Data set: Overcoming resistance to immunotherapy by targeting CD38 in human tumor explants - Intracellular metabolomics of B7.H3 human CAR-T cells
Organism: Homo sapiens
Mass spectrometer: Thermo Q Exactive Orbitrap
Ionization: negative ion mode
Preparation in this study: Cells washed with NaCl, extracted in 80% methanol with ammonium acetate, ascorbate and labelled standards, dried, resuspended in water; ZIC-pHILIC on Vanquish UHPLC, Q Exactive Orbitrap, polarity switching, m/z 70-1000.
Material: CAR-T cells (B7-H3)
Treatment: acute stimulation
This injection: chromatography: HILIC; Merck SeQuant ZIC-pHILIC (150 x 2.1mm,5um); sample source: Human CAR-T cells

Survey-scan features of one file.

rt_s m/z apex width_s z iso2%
696 335.042 8.1e5 15 - -
696 334.010 7.3e5 9 - -
696 275.040 5.4e5 30 - -
696 271.057 4.3e5 13 - -
696 263.021 2.8e5 8 - -
696 301.948 1.6e5 13 - -
698 222.972 7.6e5 11 - -
698 365.016 3.2e5 9 - -
698 215.019 2.3e5 18 - -
698 72.993 2.0e5 16 - -
698 256.959 1.5e5 13 - -
699 299.953 4.1e5 12 - -
699 378.927 2.8e5 11 - -
699 143.035 1.5e5 14 - -
700 344.073 2.9e5 13 - -
700 335.073 2.1e5 14 - -
700 221.975 1.9e5 12 - -
701 252.982 3.3e5 11 - -
701 282.993 3.3e5 22 - -
701 242.030 3.0e5 15 - -
702 235.045 7.0e5 19 - -
702 291.035 3.5e5 14 - -
702 276.931 3.4e5 33 - -
702 257.924 2.2e5 40 - -
704 258.920 7.6e5 40 - -
704 265.056 7.4e5 9 1 -
704 246.025 5.3e5 11 - -
704 135.025 3.3e5 7 - -
704 301.020 2.8e5 14 - -
704 343.030 2.5e5 16 - -
704 94.983 1.6e5 19 - -
705 309.046 4.3e5 11 - -
705 173.957 3.5e5 39 - -
705 451.072 3.3e5 15 - -
705 183.041 2.8e5 19 - -
705 291.088 2.6e5 14 - -
705 461.057 2.0e5 15 - -
705 201.040 2.0e5 39 - -
705 367.051 2.0e5 19 - -
705 292.891 1.9e5 11 - -
705 194.939 1.6e5 32 - -
706 336.898 5.0e5 33 1 -
706 317.062 3.2e5 12 - -
706 227.030 2.3e5 20 - -
706 320.895 1.9e5 20 - -
707 194.905 6.6e5 11 - -
707 233.030 4.7e5 15 - -
707 205.035 2.7e5 9 - -
707 272.883 2.5e5 9 - -
707 162.960 2.4e5 26 - -
707 221.030 2.1e5 13 - -
707 361.041 2.0e5 9 - -
707 315.035 1.8e5 23 - -
707 380.905 1.7e5 36 - -
707 384.066 1.7e5 12 - -
707 220.936 1.6e5 19 - -
708 263.040 2.4e5 33 - -
708 199.969 1.5e5 9 - -
709 133.014 9.9e5 15 - -
709 187.024 5.7e5 11 - -
709 468.958 4.9e5 8 1 -
709 85.029 4.9e5 12 - -
709 298.913 2.8e5 27 - -
709 279.035 2.3e5 20 - -
709 267.035 1.8e5 16 - -
709 372.970 1.7e5 14 - -
709 154.998 1.6e5 16 - -
709 94.977 1.6e5 28 - -
711 157.014 7.9e5 11 1 -
711 269.014 5.7e5 9 - -
711 113.024 4.8e5 13 - -
711 340.930 3.6e5 8 - -
711 231.014 3.2e5 11 - -
711 477.068 3.1e5 13 - -
711 251.003 2.6e5 9 - -
711 201.051 2.4e5 22 - -
711 168.981 2.3e5 9 - -
711 416.977 2.2e5 8 - -
711 398.967 2.1e5 12 - -
711 494.954 2.0e5 7 - -
711 235.026 1.9e5 13 - -
711 381.078 1.7e5 13 - -
711 337.041 1.7e5 16 - -
711 397.970 1.6e5 5 - -
712 262.953 3.6e5 8 - -
713 204.014 3.4e5 15 - -
713 166.975 3.2e5 8 - -
714 229.082 3.9e5 12 - -
714 174.004 2.5e5 12 - -
714 308.573 2.1e5 9 - -
715 321.007 3.9e5 11 - -
715 301.067 3.5e5 11 - -
715 361.021 1.7e5 9 - -
715 151.051 1.7e5 23 - -
715 277.018 1.6e5 11 - -
716 306.014 1.1e6 11 - -
716 233.010 5.4e5 13 - -
716 303.999 4.2e5 8 - -
716 363.068 4.0e5 19 - -
716 137.991 3.6e5 20 - -
716 320.006 2.4e5 8 - -
716 397.983 2.1e5 6 - -
716 400.983 2.1e5 11 - -
716 163.051 1.6e5 13 - -
718 308.072 8.8e5 11 - -
718 611.146 7.8e5 12 1 -
718 263.021 5.2e5 11 - -
718 289.000 3.5e5 12 - -
718 639.135 3.0e5 12 - -
718 126.944 2.9e5 12 - -
718 410.933 2.4e5 15 - -
718 332.956 2.1e5 11 - -
718 245.010 1.6e5 9 - -
718 418.903 1.6e5 14 - -
718 333.026 1.5e5 12 - -
719 281.960 1.3e6 8 - -
719 300.913 1.3e6 9 - -
719 264.946 1.3e6 9 - -
719 226.932 1.2e6 8 - -
719 221.938 1.0e6 9 - -
719 131.998 8.4e5 9 - -
719 128.968 6.4e5 11 - -
719 203.983 5.8e5 8 - -
719 197.957 5.6e5 27 - -
719 313.949 5.4e5 16 - -
719 114.984 5.4e5 12 - -
719 614.150 4.6e5 13 1 -
719 236.968 3.8e5 9 - -
719 163.113 3.6e5 304 - -
719 211.975 3.5e5 19 - -
719 120.977 3.3e5 16 - -
719 454.871 3.3e5 8 - -
719 200.952 2.6e5 12 - -
719 308.953 2.6e5 9 - -
719 283.956 2.5e5 9 - -
719 186.969 2.1e5 8 - -
719 144.945 2.0e5 13 - -
719 588.074 1.9e5 11 - -
719 312.929 1.9e5 11 - -
719 384.988 1.9e5 8 - -
719 101.061 1.9e5 34 - -
719 504.944 1.7e5 12 - -
719 306.570 1.7e5 11 - -
719 321.900 1.6e5 7 - -
720 96.977 9.0e5 63 - -
720 202.941 6.0e5 12 - -
720 504.927 3.4e5 20 - -
720 149.954 2.9e5 9 - -
720 216.939 2.8e5 12 - -
720 306.925 2.4e5 9 - -
720 235.972 2.3e5 9 - -
720 284.953 2.1e5 6 - -
720 158.009 2.1e5 20 - -
720 277.000 2.0e5 9 - -
720 342.923 1.9e5 8 - -
720 424.906 1.9e5 9 - -
720 498.877 1.7e5 6 - -
720 291.945 1.5e5 13 - -
721 95.980 1.3e6 90 - -
721 312.942 1.2e6 13 - -
721 88.985 8.0e5 8 - -
721 191.965 4.5e5 15 - -
721 402.925 4.0e5 9 1 -
721 244.972 3.7e5 13 - -
721 322.949 2.9e5 12 - -
721 263.949 2.7e5 9 - -
721 594.925 2.5e5 9 - -
721 261.005 2.0e5 11 - -
721 238.949 2.0e5 12 - -
721 400.926 1.9e5 14 - -
721 220.928 1.6e5 7 - -
721 420.901 1.5e5 9 - -
721 148.967 1.5e5 19 - -
722 314.945 9.9e5 18 1 -
722 424.919 8.6e5 13 - -
722 212.969 7.7e5 19 - -
722 88.992 3.8e5 11 - -
722 251.961 3.5e5 15 - -
722 186.965 2.0e5 13 - -
722 88.965 1.9e5 8 - -
722 128.980 1.5e5 16 - -
723 271.938 1.3e6 19 1 -
723 392.923 9.3e5 20 1 -
723 211.971 9.2e5 20 - -
723 272.935 8.0e5 19 - -
723 536.897 3.2e5 12 - -
723 443.907 3.2e5 13 - -
723 440.893 2.3e5 13 - -
723 402.995 2.3e5 14 - -
725 138.987 1.3e6 20 - -
725 444.904 1.1e6 21 1 27
725 347.920 8.6e5 20 - -
725 391.032 5.3e5 13 1 -
725 391.926 4.7e5 21 - -
725 648.875 3.5e5 13 - -
725 664.849 2.0e5 14 - -
726 426.893 5.8e5 20 1 16
726 212.976 4.0e5 19 - -
726 150.962 2.9e5 12 - -
726 384.937 2.1e5 19 - -
